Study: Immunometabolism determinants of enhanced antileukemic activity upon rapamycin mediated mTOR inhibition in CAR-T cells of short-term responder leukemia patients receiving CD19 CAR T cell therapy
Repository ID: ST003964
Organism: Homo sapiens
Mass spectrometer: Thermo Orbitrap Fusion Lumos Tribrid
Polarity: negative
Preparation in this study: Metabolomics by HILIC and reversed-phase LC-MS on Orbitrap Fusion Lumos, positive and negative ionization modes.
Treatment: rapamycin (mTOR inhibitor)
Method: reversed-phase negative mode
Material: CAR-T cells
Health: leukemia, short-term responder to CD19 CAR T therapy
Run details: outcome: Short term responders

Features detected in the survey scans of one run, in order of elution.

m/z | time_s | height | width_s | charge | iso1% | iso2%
375.1658 | 680 | 1.2e5 | 53 | - | - | -
138.0197 | 681 | 2.8e5 | 24 | - | - | -
139.1128 | 681 | 1.1e5 | 6 | - | - | -
249.0748 | 681 | 1.1e5 | 5 | - | - | -
219.0084 | 681 | 1.0e5 | 58 | - | - | -
189.0953 | 681 | 1.9e5 | 41 | - | - | -
275.1499 | 681 | 1.5e5 | 7 | - | - | -
183.1026 | 681 | 1.2e5 | 7 | - | - | -
284.9804 | 681 | 7.2e4 | 37 | - | - | -
223.0284 | 683 | 2.9e5 | 5 | - | - | -
241.0390 | 683 | 6.4e4 | 3 | - | - | -
195.0073 | 683 | 1.1e5 | 80 | - | - | -
155.0126 | 683 | 7.9e4 | 47 | - | - | -
243.1238 | 684 | 4.1e5 | 6 | 1 | 15 | -
151.0765 | 684 | 2.0e5 | 6 | - | - | -
245.1394 | 685 | 2.6e5 | 5 | - | - | -
240.1605 | 686 | 4.0e5 | 5 | - | - | -
205.0292 | 686 | 1.3e5 | 83 | - | - | -
186.9824 | 686 | 1.2e5 | 75 | - | - | -
212.9792 | 686 | 1.1e5 | 60 | - | - | -
191.0136 | 687 | 1.8e5 | 85 | - | - | -
215.1288 | 687 | 1.8e5 | 10 | - | - | -
443.0175 | 687 | 7.4e4 | 11 | - | - | -
159.1027 | 687 | 7.2e4 | 8 | - | - | -
289.1293 | 687 | 7.1e4 | 103 | - | - | -
375.0302 | 687 | 2.0e5 | 6 | - | - | -
421.0354 | 687 | 1.1e5 | 6 | - | - | -
158.9875 | 688 | 8.2e4 | 75 | - | - | -
118.9267 | 688 | 7.0e4 | 7 | - | - | -
371.0592 | 689 | 1.6e5 | 6 | - | - | -
193.0870 | 689 | 1.5e5 | 5 | - | - | -
391.1974 | 689 | 1.3e5 | 98 | - | - | -
145.0870 | 689 | 1.8e5 | 7 | - | - | -
258.1710 | 689 | 1.7e5 | 5 | - | - | -
220.1042 | 689 | 1.1e5 | 3 | - | - | -
375.8778 | 689 | 7.2e4 | 150 | - | - | -
168.9894 | 690 | 3.4e5 | 58 | - | - | -
301.2021 | 690 | 2.4e5 | 13 | - | - | -
245.1214 | 690 | 9.1e4 | 42 | - | - | -
313.0914 | 690 | 6.9e4 | 3 | - | - | -
